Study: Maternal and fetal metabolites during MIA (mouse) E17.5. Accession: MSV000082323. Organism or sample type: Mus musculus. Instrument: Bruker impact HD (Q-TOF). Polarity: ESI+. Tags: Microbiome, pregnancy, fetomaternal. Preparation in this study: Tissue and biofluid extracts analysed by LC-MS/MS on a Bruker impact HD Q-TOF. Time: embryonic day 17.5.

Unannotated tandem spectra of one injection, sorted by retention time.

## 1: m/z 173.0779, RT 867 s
# m/z	int
130.0641	88
133.8927	38
148.9743	63
173.0762	999

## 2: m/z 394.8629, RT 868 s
# m/z	int
90.9752	414
132.9844	97
135.0038	166
158.9625	341
173.0770	70
187.0135	93
200.9617	155
226.9510	999
227.9545	143
228.8717	58
268.0548	74
278.8596	93
296.9908	93
310.8201	62
324.3209	58
353.1809	81
354.0692	81
355.1431	70
379.3048	66
392.2205	58
392.2548	89
393.2090	263

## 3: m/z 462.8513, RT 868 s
# m/z	int
80.9512	69
90.9743	161
107.9660	66
135.0006	69
158.9605	84
162.9949	141
182.9011	49
199.0067	60
226.9501	999
228.9547	51
233.0520	64
256.9652	39
260.9507	49
267.0609	73
271.0564	41
300.7969	41
305.9483	54
342.9023	41
352.7969	56
394.7657	56
398.9613	64
416.9182	54

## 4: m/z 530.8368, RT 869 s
# m/z	int
90.9744	60
96.9191	53
107.9363	55
158.9655	296
184.8837	94
206.2480	104
216.9242	101
221.9605	82
226.9491	999
227.9376	72
280.9032	70
294.9396	94
325.8400	55
359.0569	63
362.9219	89
375.9494	72
396.9259	63
405.0634	58
410.7614	67
503.8029	67
525.6626	60
528.5798	77

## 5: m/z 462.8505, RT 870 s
# m/z	int
90.9725	386
134.9995	99
148.9221	78
158.9641	747
188.9637	103
200.9452	99
208.8891	81
216.9249	103
226.9501	999
244.1458	103
258.0398	78
267.0553	85
298.8141	106
325.0532	120
326.8727	209
330.0421	106
351.3457	414
364.8766	120
381.2519	113
394.9200	81
435.3579	106
460.4737	142

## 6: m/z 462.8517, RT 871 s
# m/z	int
80.9471	66
90.9756	131
132.9902	106
135.0043	151
158.9458	78
158.9657	114
218.9200	71
226.9510	999
232.0116	116
243.9484	48
254.0518	63
255.0591	45
258.8878	53
260.9526	63
268.8435	88
268.9972	50
281.9130	61
297.9366	58
326.8925	108
381.2713	48
419.9512	55
461.2560	76

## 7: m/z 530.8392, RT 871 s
# m/z	int
90.9763	416
122.9339	76
158.9631	384
164.0033	95
173.1153	91
200.9037	85
218.9062	110
226.9488	999
236.9381	76
257.0399	95
270.9775	104
284.9552	95
287.1262	72
289.7933	72
299.9724	79
313.3004	82
324.8252	72
341.1314	95
359.8738	117
362.9261	271
426.7881	72
457.2906	85

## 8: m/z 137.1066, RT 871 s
# m/z	int
120.0829	98
122.0857	72
137.1039	999

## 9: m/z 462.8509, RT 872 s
# m/z	int
82.9485	93
136.0025	74
158.9631	430
178.0140	80
185.8850	136
218.9154	77
226.8785	152
226.9033	90
226.9511	999
227.9536	74
254.9805	80
266.9283	71
268.9633	84
281.0197	77
293.8490	108
294.9432	148
329.0746	80
352.7963	77
373.1631	80
392.9435	71
394.7803	111
461.3073	93

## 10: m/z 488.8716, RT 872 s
# m/z	int
80.9454	217
82.9470	127
90.9757	221
135.0028	119
184.8932	205
185.2179	164
190.9662	94
216.9220	581
218.1185	102
218.9225	229
226.9492	999
288.0305	111
294.9315	192
352.8013	123
352.9012	323
354.8876	131
362.9312	98
379.9891	119
422.8499	111
443.9019	111
486.3464	164
487.3260	839

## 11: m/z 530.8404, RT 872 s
# m/z	int
80.9436	51
107.9650	45
158.9630	206
184.8907	144
185.8872	89
191.8296	61
198.9912	47
216.9212	85
218.8927	47
226.9526	999
233.8980	63
288.9247	45
298.9793	59
344.7628	63
358.9434	81
362.9287	200
392.9283	40
394.8780	67
403.9991	53
404.0342	42
415.7943	40
528.9968	45

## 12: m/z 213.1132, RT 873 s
# m/z	int
130.0843	108
172.0899	54
196.0871	40
213.1132	999

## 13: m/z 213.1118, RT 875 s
# m/z	int
196.0862	41
198.0972	47
213.1129	999

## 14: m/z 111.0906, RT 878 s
# m/z	int
97.0070	86
100.9412	33
106.0018	44
111.0911	999

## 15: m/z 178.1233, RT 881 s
# m/z	int
91.0530	46
119.0482	184
132.0665	29
135.0867	30
138.1231	41
160.0767	37
160.1101	77
161.1018	52
178.1208	999

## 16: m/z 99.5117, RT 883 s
# m/z	int
74.9352	40
79.9975	54
88.0056	229
88.9992	31
92.9441	87
96.0085	35
96.9763	51
97.0086	999
97.0893	44
98.0079	54

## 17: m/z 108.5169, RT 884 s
# m/z	int
80.9390	116
84.0035	93
89.0001	134
96.0092	482
97.0117	226
98.0141	999
104.0160	192
107.0143	209

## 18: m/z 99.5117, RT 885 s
# m/z	int
74.9360	32
88.0041	252
94.9399	32
97.0097	999
97.0807	46
98.0082	101

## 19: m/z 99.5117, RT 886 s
# m/z	int
74.9359	47
88.0025	188
89.9503	37
97.0090	999
98.0080	115

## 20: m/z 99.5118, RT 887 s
# m/z	int
78.9987	54
87.0030	152
88.0035	335
88.9994	66
90.9459	31
96.0093	142
97.0086	999
98.0072	116

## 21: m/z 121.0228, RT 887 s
# m/z	int
78.9286	848
83.9940	415
86.0030	660
88.0212	716
91.9616	358
95.9467	678
96.9432	547
97.0296	678
101.9574	622
109.0167	999
109.0649	245
110.0200	528
112.9518	509
114.9775	471
116.9707	792
117.9558	339
118.9651	942
119.0136	716
121.0206	320

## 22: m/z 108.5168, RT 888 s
# m/z	int
78.0007	75
81.9997	62
86.0065	135
87.0041	999
87.1185	60
88.0028	137
88.0470	42
89.0022	62
89.9642	66
96.0087	687
97.0057	122
98.0124	558
98.9499	89
99.0133	58
99.9456	62
100.0235	51
102.9529	64
104.0182	71
104.0362	71
105.0109	109

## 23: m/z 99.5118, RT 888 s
# m/z	int
78.9981	61
80.9177	30
87.0032	257
88.0036	344
89.0007	39
96.0085	305
97.0092	999
98.0070	86

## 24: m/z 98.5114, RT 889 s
# m/z	int
77.9981	51
78.9963	40
87.0035	999
88.0033	316
95.0095	55
96.0087	881
97.0084	395

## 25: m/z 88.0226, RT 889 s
# m/z	int
77.9987	717
79.0981	666
81.9970	999
86.0066	743

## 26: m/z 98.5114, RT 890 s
# m/z	int
77.9989	130
86.0048	76
87.0037	972
88.0031	37
88.0212	48
90.9467	53
95.0082	30
96.0094	999
97.0091	134

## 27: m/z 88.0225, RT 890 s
# m/z	int
74.9727	75
77.0004	203
77.9979	261
86.0054	999

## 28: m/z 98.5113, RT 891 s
# m/z	int
77.9975	49
87.0035	892
88.0233	34
95.0118	137
96.0085	999
97.0074	94

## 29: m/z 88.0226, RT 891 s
# m/z	int
77.9994	123
80.0336	140
81.9179	220
86.0062	999

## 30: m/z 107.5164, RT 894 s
# m/z	int
85.9998	999
86.9996	370
88.9500	426
93.0194	870
96.0081	518
97.0050	555
97.9845	481
98.0131	500
104.0165	481

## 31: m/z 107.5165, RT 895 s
# m/z	int
86.0058	999
88.9538	182
90.9479	227
93.0181	386
95.0099	556
97.9532	216

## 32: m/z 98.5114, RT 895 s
# m/z	int
77.9988	97
86.0055	90
87.0033	936
90.9482	43
95.0109	56
96.0085	999

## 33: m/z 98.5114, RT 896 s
# m/z	int
77.9987	76
86.0057	54
87.0034	999
90.9469	47
95.0113	49
96.0083	936
97.0089	45

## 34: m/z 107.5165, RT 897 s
# m/z	int
77.0004	268
79.0193	475
86.0043	999
87.0037	353
88.9534	244
89.9349	280
90.8998	219
93.0173	329
95.0119	219
95.0306	682
98.9485	244
104.0193	183

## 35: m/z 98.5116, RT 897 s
# m/z	int
77.9985	77
86.0062	46
87.0037	999
90.9472	53
96.0086	470

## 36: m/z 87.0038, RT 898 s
# m/z	int
74.9314	9
77.9981	63
78.0606	9
78.9976	9
82.9964	25
84.9582	64
87.0034	999

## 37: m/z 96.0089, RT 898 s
# m/z	int
77.0012	34
78.0042	49
86.0058	380
87.0037	999
90.9466	145
96.0094	717

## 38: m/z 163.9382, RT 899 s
# m/z	int
81.0507	159
83.9461	191
84.9594	999
90.9460	327
97.9643	266
99.9476	135
102.9596	135
105.0497	126
113.9369	121
113.9626	238
115.9787	117
116.9652	215
117.9620	149
124.0853	163
127.9713	131
128.9279	154
133.9741	117
139.9797	135
141.9678	285
157.9874	126
159.1468	121
159.9649	233

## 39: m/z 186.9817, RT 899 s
# m/z	int
84.9601	299
89.9373	153
97.9695	186
105.9356	277
113.9620	357
114.9708	153
116.9713	254
117.9797	708
118.9681	272
119.9498	295
119.9753	188
131.9763	136
135.9463	180
136.9520	293
145.9270	303
153.9569	210
159.9691	200
161.9699	128
163.9389	879
181.9251	128
181.9498	999
182.9491	136

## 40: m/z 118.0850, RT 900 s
# m/z	int
78.9836	67
85.9467	76
89.9616	82
92.9475	73
94.0116	280
97.0136	100
102.9390	70
103.0294	79
105.9998	137
106.0258	137
107.0209	100
108.9168	91
110.9534	73
113.9333	76
113.9621	238
114.0417	107
115.9634	231
118.0855	999

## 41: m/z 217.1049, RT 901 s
# m/z	int
92.9006	52
133.0517	50
140.9865	56
143.9604	46
144.8940	44
152.9682	50
153.9313	56
155.9737	50
168.0635	64
169.8763	62
175.9931	56
176.9751	68
180.1053	64
183.0145	44
188.8407	46
190.9851	46
194.8973	58
194.9434	139
196.9555	68
201.9401	50
215.0852	182
217.1038	999

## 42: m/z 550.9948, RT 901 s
# m/z	int
95.0120	45
115.9603	141
117.9567	47
133.9698	105
205.0224	47
327.8113	50
398.8398	47
494.1385	57
495.4810	64
505.3304	45
517.9753	47
526.0054	55
526.9928	839
527.4958	190
527.9901	87
528.4792	47
536.9901	57
538.5021	999
539.0028	145
539.4886	183
541.0054	58
545.9542	64

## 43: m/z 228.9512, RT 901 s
# m/z	int
100.9432	80
113.9618	68
114.9696	132
118.9446	138
124.9556	128
128.9518	76
145.9291	220
146.9620	90
153.9519	88
163.9403	519
166.9234	66
168.9214	86
172.8680	66
181.9500	999
185.9787	74
186.9343	82
186.9570	388
187.9553	96
203.8956	68
203.9731	80
204.9671	264
210.9257	70

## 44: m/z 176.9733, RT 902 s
# m/z	int
84.9601	275
90.9485	333
97.9689	271
102.9690	249
110.9107	204
114.9674	253
115.9658	226
128.9515	999
133.9535	422
134.9573	262
135.9462	471
141.9588	453
146.9624	315
149.0113	240
151.9352	258
152.9653	391
153.9557	635
158.9591	320
159.9681	284
160.9669	240
169.9497	235
176.9728	266

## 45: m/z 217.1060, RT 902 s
# m/z	int
90.9475	50
108.9621	76
110.9102	52
126.9708	70
133.9362	78
136.9912	65
146.9007	65
150.9422	50
151.9399	113
159.9763	72
176.9575	98
186.9336	61
188.0130	61
191.9841	59
193.9738	80
194.9852	50
195.0130	56
196.9532	119
212.9283	67
212.9527	100
215.0945	72
217.1043	999
